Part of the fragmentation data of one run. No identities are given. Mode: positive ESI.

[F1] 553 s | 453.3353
peak_mz = [80.9772,104.9914,185.1313,187.0384,188.0440,189.0332,205.0486,213.1643,215.1631,229.1961,270.3175,412.3560,435.3490,448.3276,450.3965,450.4320,451.2308,451.4514,453.3343];
abundance = [0.05,0.08,0.07,0.76,0.11,0.08,0.10,0.07,0.10,0.05,0.06,0.05,0.05,0.07,0.05,0.13,0.10,0.08,1.00];

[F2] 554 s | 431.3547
peak_mz = [85.1004,98.9845,99.1153,110.1112,116.9965,141.1665,146.1078,149.0952,151.0734,161.0677,163.1149,165.0899,166.0965,167.0679,177.0912,179.1096,191.1062,192.0783,205.1218,207.1040,221.1204,227.1406,235.1359,267.1723,305.2168,317.2481,319.2291,320.2392,361.2720,413.3388,414.3463,415.2690,428.4684,429.3120,429.3731,431.3518];
abundance = [0.05,1.00,0.04,0.03,0.05,0.03,0.02,0.04,0.04,0.02,0.05,0.25,0.05,0.12,0.05,0.03,0.05,0.03,0.04,0.02,0.03,0.02,0.03,0.03,0.03,0.03,0.03,0.03,0.04,0.06,0.02,0.02,0.02,0.09,0.22,0.61];

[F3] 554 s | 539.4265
peak_mz = [98.9815,135.0811,155.0833,159.0997,159.1159,170.1587,175.1493,178.9721,224.0652,225.1184,235.1186,240.2691,250.2472,253.8909,254.2412,264.2688,267.1852,268.2716,276.1518,281.2465,281.2997,282.2782,283.2817,299.3082,300.3142,327.2187,352.3507,419.3854,431.3658,433.3548,524.3972,534.4652,537.3559,537.5402,537.6150,539.4257];
abundance = [0.06,0.06,0.07,0.05,0.05,0.06,0.06,0.09,0.07,0.07,0.08,0.11,0.06,0.09,0.05,0.07,0.06,0.07,0.06,0.06,0.22,0.71,0.15,0.14,0.06,0.07,0.07,0.06,0.05,0.09,0.08,0.07,0.07,0.27,0.08,1.00];

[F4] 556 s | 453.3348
peak_mz = [153.0703,170.0887,187.0374,188.0381,195.0891,267.1617,279.1816,304.8147,324.3647,329.8294,343.3406,353.2941,393.1745,435.3616,451.1725,451.2215,451.3306,451.5033,453.3316];
abundance = [0.04,0.05,0.45,0.05,0.04,0.03,0.04,0.03,0.05,0.08,0.07,0.05,0.06,0.08,0.10,0.10,0.06,0.03,1.00];

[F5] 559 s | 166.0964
peak_mz = [83.0572,123.0910,124.0879,125.0693,125.0916,138.0970,148.0822,149.0798,150.0662,166.0986];
abundance = [0.06,0.02,0.66,0.10,0.03,0.02,0.02,0.04,0.02,1.00];

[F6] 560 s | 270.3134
peak_mz = [93.0683,119.0834,123.0909,137.0903,214.1312,244.0646,270.3162];
abundance = [0.04,0.03,0.04,0.06,0.04,0.05,1.00];

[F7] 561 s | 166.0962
peak_mz = [83.0622,84.0468,85.0405,124.0884,125.0702,149.0894,150.0837,166.0978];
abundance = [0.10,0.07,0.03,0.63,0.08,0.02,0.03,1.00];

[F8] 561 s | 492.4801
peak_mz = [97.0986,98.9857,147.1234,187.0363,231.2053,236.2382,242.2847,249.1615,264.2690,265.2739,267.1717,274.7872,297.7757,308.1829,394.4044,435.2349,435.3570,436.3578,447.3745,453.0984,454.3430,461.4298,462.4659,474.4681,476.3046,489.3416,490.2985,490.4326,490.5179,492.4756];
abundance = [0.21,1.00,0.15,0.72,0.18,0.63,0.16,0.17,0.82,0.20,0.17,0.16,0.16,0.13,0.20,0.15,0.60,0.14,0.12,0.16,0.46,0.13,0.16,0.15,0.15,0.44,0.15,0.19,0.23,0.70];

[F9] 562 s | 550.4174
peak_mz = [101.0701,145.1046,146.1046,155.0826,157.1069,159.1192,169.1012,173.1336,204.1508,225.1615,250.1023,259.1224,266.2896,269.2707,270.2746,280.2523,280.7078,281.2548,283.2016,298.3489,308.2800,311.3018,312.2534,336.2347,347.2245,473.3756,479.2816,489.2756,489.4582,507.4004,530.3592,536.4592,547.3127,547.4070,548.5043,550.4153];
abundance = [0.18,0.27,0.17,0.15,0.24,0.15,0.13,0.28,0.15,0.14,0.16,0.20,0.14,0.13,0.20,0.13,0.20,0.16,0.16,0.14,0.25,0.23,0.13,0.14,0.13,0.21,0.14,0.16,0.15,0.21,0.18,0.14,0.16,0.36,0.14,1.00];

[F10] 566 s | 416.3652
peak_mz = [81.0724,94.0435,111.0447,111.1147,119.0819,121.0642,123.0838,124.0905,135.0801,137.0557,138.0665,149.1001,150.0686,151.0764,152.0793,153.1674,161.0871,163.1456,164.0844,164.1192,165.0905,166.1219,177.0814,183.0627,191.1060,191.1812,192.1125,205.1255,219.1295,249.1290,259.7973,357.1951,373.2675,378.3989,414.3687,416.3636];
abundance = [0.03,0.03,0.03,0.03,0.03,0.04,0.07,0.05,0.02,0.06,0.03,0.03,0.13,0.80,0.14,0.02,0.02,0.03,0.05,0.03,0.03,0.03,0.02,0.03,0.19,0.04,0.03,0.18,0.02,0.03,0.04,0.03,0.03,0.03,0.09,1.00];

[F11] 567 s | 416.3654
peak_mz = [119.0825,122.0722,123.0821,136.0873,139.0794,150.0698,151.0758,152.0814,163.0749,164.0848,165.0901,175.1168,177.0910,179.1051,191.1082,205.1219,219.1393,359.3225,373.3187,400.1395,414.3813,416.3664];
abundance = [0.02,0.02,0.04,0.02,0.03,0.10,0.88,0.11,0.02,0.03,0.04,0.03,0.07,0.02,0.13,0.05,0.03,0.02,0.03,0.02,0.04,1.00];

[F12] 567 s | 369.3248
peak_mz = [85.1017,123.1123,184.1680,185.1106,186.1119,187.1174,188.1223,199.1298,200.1292,213.1360,283.3156,297.1910,354.2984,367.2056,367.3261,369.3290];
abundance = [0.07,0.05,0.04,0.18,0.16,0.24,0.10,0.04,0.05,0.04,0.07,0.06,0.06,0.05,0.08,1.00];

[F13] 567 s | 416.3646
peak_mz = [123.0801,137.0602,138.0658,150.0674,151.0755,152.0833,163.0737,164.0865,165.0912,177.0930,178.0902,189.1209,191.1067,192.1075,205.1218,219.1429,414.3716,416.3643];
abundance = [0.06,0.02,0.03,0.11,0.89,0.10,0.04,0.06,0.02,0.07,0.02,0.03,0.19,0.03,0.07,0.03,0.05,1.00];

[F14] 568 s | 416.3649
peak_mz = [77.0387,86.9592,123.0809,137.0595,149.0933,150.0677,151.0753,152.0787,165.0889,173.0994,177.0911,178.0921,191.1058,192.1149,205.1223,206.1254,215.0907,219.1356,219.2121,387.3337,413.3091,414.2548,414.2985,414.3784,414.4191,416.3634];
abundance = [0.01,0.01,0.01,0.01,0.02,0.10,0.51,0.06,0.03,0.02,0.06,0.02,0.12,0.01,0.06,0.01,0.01,0.02,0.01,0.01,0.01,0.01,0.01,0.02,0.01,1.00];

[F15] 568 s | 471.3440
peak_mz = [117.0546,166.1036,175.1465,217.1286,283.1770,284.1471,370.8434,411.3100,412.3292,423.3659,425.2482,426.3910,430.3948,453.3163,468.4016,468.5464,469.0572,469.3874,469.4295,469.5455];
abundance = [0.51,0.49,0.62,0.73,0.42,0.44,0.69,0.38,0.40,0.44,0.42,0.40,0.49,0.44,0.62,0.47,0.38,0.40,1.00,0.40];

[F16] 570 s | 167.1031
peak_mz = [84.0460,85.0395,94.0670,124.0879,125.0982,126.0641,126.0975,139.0836,149.0851,150.0875];
abundance = [0.06,0.04,0.04,1.00,0.07,0.06,0.05,0.03,0.04,0.04];

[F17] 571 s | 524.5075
peak_mz = [87.0442,133.0860,135.1046,141.0892,142.0272,199.0548,201.1933,217.0184,252.2726,253.9584,264.2702,265.2736,282.2780,300.3002,346.2434,355.1127,361.2343,394.3615,417.4796,437.3712,477.4649,481.3220,483.4178,486.4821,488.4775,498.3354,506.4955,507.4980,507.7552,510.6123,521.5655,522.2962,522.4787,522.5456,522.6028,524.5063];
abundance = [0.08,0.04,0.05,0.05,0.06,0.05,0.10,0.06,0.05,0.04,0.45,0.16,0.24,0.04,0.06,0.05,0.06,0.06,0.09,0.04,0.05,0.04,0.05,0.07,0.15,0.06,1.00,0.16,0.06,0.04,0.06,0.04,0.12,0.07,0.32,0.06];

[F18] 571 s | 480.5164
peak_mz = [81.0696,85.0294,98.9869,116.1144,124.9392,169.0312,173.1343,189.1252,205.1256,226.2137,228.2039,311.1402,415.0124,433.3685,435.3578,437.3534,461.2770,475.6739,477.4808,478.3432,478.4990,480.5193];
abundance = [0.05,0.06,0.09,0.07,0.08,0.04,0.03,0.04,0.05,0.06,0.04,0.03,0.04,0.03,0.06,0.07,0.05,0.04,0.03,0.05,0.03,1.00];

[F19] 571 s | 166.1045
peak_mz = [83.0590,85.0394,107.0609,120.0778,123.0898,124.0868,125.0803,136.0985,148.0862];
abundance = [0.05,0.04,0.05,0.05,0.05,1.00,0.11,0.05,0.14];

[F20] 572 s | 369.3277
peak_mz = [139.0232,166.1569,168.0679,173.1061,173.1302,186.1189,187.1255,188.1245,189.1378,199.1203,200.1362,202.1423,204.9863,213.1354,227.1280,233.0296,247.1611,269.1955,271.2119,279.2054,282.3155,283.3285,301.1463,326.2041,326.3652,354.3068,369.3250];
abundance = [0.05,0.09,0.06,0.09,0.07,0.13,0.31,0.12,0.05,0.11,0.05,0.05,0.06,0.14,0.07,0.08,0.07,0.09,0.06,0.04,0.04,0.07,0.08,0.05,0.05,0.06,1.00];

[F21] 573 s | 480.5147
peak_mz = [89.0641,90.9737,95.0607,98.9863,116.1034,165.0875,228.2316,256.2612,257.2689,258.2728,267.1686,286.8851,311.1246,312.1393,312.3249,313.2862,336.1248,355.8344,368.3162,384.3568,416.3714,419.3947,436.9794,460.1594,469.8507,477.4217,478.0516,478.3995,478.4479,480.5119];
abundance = [0.04,0.02,0.02,0.11,0.02,0.03,0.06,0.08,0.06,0.05,0.02,0.02,0.03,0.03,0.02,0.03,0.02,0.03,0.02,0.02,0.04,0.02,0.03,0.03,0.03,0.02,0.02,0.03,0.04,1.00];

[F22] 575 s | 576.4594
peak_mz = [121.1023,123.1189,129.0938,143.1098,151.1179,163.1516,167.1087,175.1491,176.1558,191.1104,197.1279,217.1720,237.2178,243.2148,279.2967,281.1740,282.2774,299.3238,333.2217,375.3210,517.4339,518.4355,530.3747,555.4882,559.5029,572.8800,573.2661,573.3511,573.3907,573.4861,573.5815,573.9283,574.4000,574.4845,574.5176,576.4526];
abundance = [0.04,0.04,0.04,0.05,0.05,0.04,0.05,0.04,0.08,0.05,0.05,0.07,0.06,0.11,0.05,0.04,0.04,0.08,0.05,0.05,0.07,0.04,0.06,0.06,0.04,0.05,0.06,0.04,0.09,0.20,0.05,0.05,0.05,0.08,0.07,1.00];

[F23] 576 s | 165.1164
peak_mz = [80.0489,83.0626,107.0657,123.0702,124.0451,124.0849,125.0701,148.0917,149.0706,165.1131];
abundance = [0.06,0.06,0.06,0.05,0.10,0.54,0.22,0.15,0.05,1.00];

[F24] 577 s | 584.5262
peak_mz = [95.0870,98.9915,100.9872,108.0886,135.1158,149.0936,157.1252,163.1510,164.8724,169.1225,238.2450,252.2719,265.2521,266.2403,268.2731,270.2796,283.2712,338.3187,404.3693,463.2773,476.4876,477.5006,506.4906,524.5041,525.5004,546.5257,566.4652,566.5126,567.5211,581.5045,582.3047,582.3616,582.4407,582.5473,582.5800,584.5225];
abundance = [0.07,0.10,0.07,0.07,0.09,0.07,0.09,0.07,0.08,0.07,0.09,0.31,0.14,0.08,0.08,0.12,0.10,0.10,0.07,0.08,0.12,0.09,0.24,1.00,0.13,0.09,0.11,0.19,0.16,0.12,0.10,0.08,0.11,0.14,0.15,0.54];

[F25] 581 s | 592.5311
peak_mz = [81.0719,87.0436,109.1021,131.0802,163.1116,215.1131,217.1028,243.1693,243.2028,245.2269,249.2227,281.2524,285.2311,295.2644,310.3120,355.0674,366.2641,472.4622,529.4273,573.4871,575.5049,576.4587,576.5237,582.3885,589.3915,589.4532,589.5661,590.0629,590.4459,590.4800,592.5255];
abundance = [0.09,0.08,0.10,0.08,0.06,0.06,0.07,0.09,0.11,0.05,0.11,0.07,0.06,0.06,0.07,0.10,0.08,0.06,0.07,0.10,0.06,0.06,0.10,0.10,0.07,0.15,0.07,0.11,0.09,0.07,1.00];

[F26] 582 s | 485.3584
peak_mz = [99.1178,101.0726,104.9931,109.1013,119.0092,165.0910,265.2304,300.2077,313.2719,314.2517,315.2908,411.3183,423.2188,428.9638,466.3731,469.3752,482.4033,482.4688,482.5185,483.2634,485.3585];
abundance = [0.06,0.09,0.07,0.11,0.17,0.09,0.06,0.04,0.10,0.06,0.06,0.07,0.08,0.10,0.08,0.08,0.12,0.04,0.04,0.06,1.00];

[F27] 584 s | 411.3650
peak_mz = [83.0841,95.0838,97.0657,98.0685,100.0720,109.0651,147.0136,200.1984,205.1860,215.1108,231.1380,238.0826,242.1894,275.2841,291.1624,310.3639,325.1159,367.4218,409.2169,409.2635,411.3590];
abundance = [0.07,0.08,0.08,0.07,0.06,0.08,0.09,0.08,0.07,0.06,0.06,0.08,0.08,0.15,0.06,0.05,0.06,0.08,0.08,0.06,1.00];

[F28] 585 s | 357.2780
peak_mz = [85.0604,95.0865,97.0645,105.0697,123.0783,131.0862,133.1006,135.1140,139.1055,145.1077,147.1209,149.1356,153.0851,167.1109,169.0983,175.1490,181.1272,187.1467,198.1270,215.1721,216.1802,223.1664,243.1758,247.1731,261.1855,262.1831,263.1751,264.2093,265.1957,267.1490,281.2495,325.8848,339.2747,355.1899,355.2509,357.2742];
abundance = [0.05,0.06,0.05,0.04,0.05,0.05,0.05,0.05,0.08,0.07,0.09,0.05,0.05,0.08,0.06,0.09,0.12,0.06,0.05,0.11,0.10,0.05,0.10,0.13,0.07,0.05,0.04,0.05,0.06,0.06,0.05,0.07,0.06,0.05,0.12,1.00];

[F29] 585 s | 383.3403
peak_mz = [80.0247,88.0506,95.0881,112.0531,119.0833,145.0856,160.0902,174.1149,185.1076,186.1154,187.1223,188.1194,198.1100,200.1160,364.7517,369.3125,381.1911,381.2297,381.2970,381.3299,383.3401];
abundance = [0.03,0.04,0.04,0.04,0.03,0.04,0.03,0.06,0.03,0.11,0.28,0.04,0.04,0.03,0.03,0.03,0.02,0.04,0.03,0.07,1.00];

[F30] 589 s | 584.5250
peak_mz = [81.0710,91.0525,135.0814,148.0831,187.0551,187.1252,206.1415,235.2457,240.2668,241.2699,252.2698,264.2682,270.2798,271.2798,272.2622,278.2850,296.2949,313.2863,457.3493,476.4576,506.4962,507.4730,524.5061,525.5036,526.5048,546.8981,564.5433,566.5201,567.5101,573.9069,581.4386,581.9059,582.3582,582.4619,582.5457,584.5218];
abundance = [0.05,0.06,0.08,0.04,0.05,0.09,0.05,0.05,0.09,0.05,0.33,0.06,0.39,0.07,0.11,0.05,0.06,0.05,0.07,0.05,0.09,0.06,1.00,0.37,0.07,0.05,0.15,0.30,0.09,0.05,0.05,0.05,0.07,0.08,0.15,0.55];

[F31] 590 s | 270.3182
peak_mz = [85.1019,211.0405,213.0770,229.0249,230.1266,268.2654,270.3155];
abundance = [0.10,0.03,0.02,0.02,0.02,0.02,1.00];

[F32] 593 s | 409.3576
peak_mz = [171.0772,187.1236,188.1135,199.1206,203.1754,213.1370,214.1424,224.1019,311.7336,313.2974,407.2108,409.3584];
abundance = [0.03,0.13,0.02,0.04,0.03,0.07,0.03,0.02,0.04,0.03,0.04,1.00];

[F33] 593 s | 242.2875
peak_mz = [86.1031];
abundance = [1.00];

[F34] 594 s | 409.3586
peak_mz = [83.0867,85.0966,109.0641,162.9090,172.1039,173.1099,174.1206,177.1597,185.1030,186.1134,187.1204,188.1236,199.1272,200.1299,203.1784,213.1379,214.1389,261.2527,269.1996,270.2046,297.2308,339.3004,341.3105,407.1302,407.1886,407.2189,409.3585];
abundance = [0.04,0.04,0.03,0.03,0.04,0.06,0.07,0.04,0.03,0.08,0.14,0.07,0.03,0.04,0.03,0.03,0.03,0.03,0.02,0.04,0.02,0.03,0.03,0.04,0.04,0.05,1.00];

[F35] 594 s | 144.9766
peak_mz = [93.9383,103.9559,121.9671,131.9623,133.9574];
abundance = [0.07,0.04,1.00,0.25,0.04];

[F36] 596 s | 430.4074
peak_mz = [95.0907,119.0834,129.1118,133.0876,134.0939,159.1149,161.1334,165.0881,177.0898,278.2888,283.2699,397.3839,398.3847,411.3643,428.2569,428.4229,430.4043];
abundance = [0.09,0.07,0.07,0.06,0.04,0.11,0.06,0.19,0.05,0.06,0.09,0.13,0.07,0.05,0.07,0.07,1.00];

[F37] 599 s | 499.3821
peak_mz = [104.9926,230.1423,294.2594,330.7399,384.3259,399.2327,415.2296,457.3451,484.9857,496.3277,497.1972,497.2654,497.5721];
abundance = [1.00,0.44,0.61,0.52,0.30,0.37,0.44,0.59,0.56,0.44,0.30,0.43,0.33];

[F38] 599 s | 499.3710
peak_mz = [98.9841,104.9939,119.0845,121.0162,168.0726,217.0510,255.1579,286.8154,339.2307,351.1514,439.3461,443.1194,457.3434,458.3409,460.3481,496.5791,497.2498,497.3422,497.5832,499.3716];
abundance = [0.08,0.08,0.07,0.06,0.07,0.05,0.07,0.08,0.08,0.11,0.13,0.05,0.15,0.07,0.08,0.24,0.13,0.06,0.07,1.00];

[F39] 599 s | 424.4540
peak_mz = [151.1093,167.0715,177.1138,200.1441,200.2007,223.1164,249.2415,256.2635,287.1552,318.9828,356.1756,361.1794,382.4041,422.2801,422.3763,424.4517];
abundance = [0.06,0.04,0.05,0.04,0.12,0.05,0.03,0.06,0.04,0.06,0.03,0.03,0.04,0.03,0.15,1.00];

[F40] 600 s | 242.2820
peak_mz = [99.9084,113.1305,142.1622,184.0829,199.1015,242.2836];
abundance = [0.06,0.05,0.04,0.05,0.05,1.00];

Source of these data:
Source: Homo sapiens
MS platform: maXis
Study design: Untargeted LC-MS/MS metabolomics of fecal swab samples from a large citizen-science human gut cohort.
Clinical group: healthy
Material: feces
Extract: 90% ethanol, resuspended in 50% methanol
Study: AmericanGut3K dataset
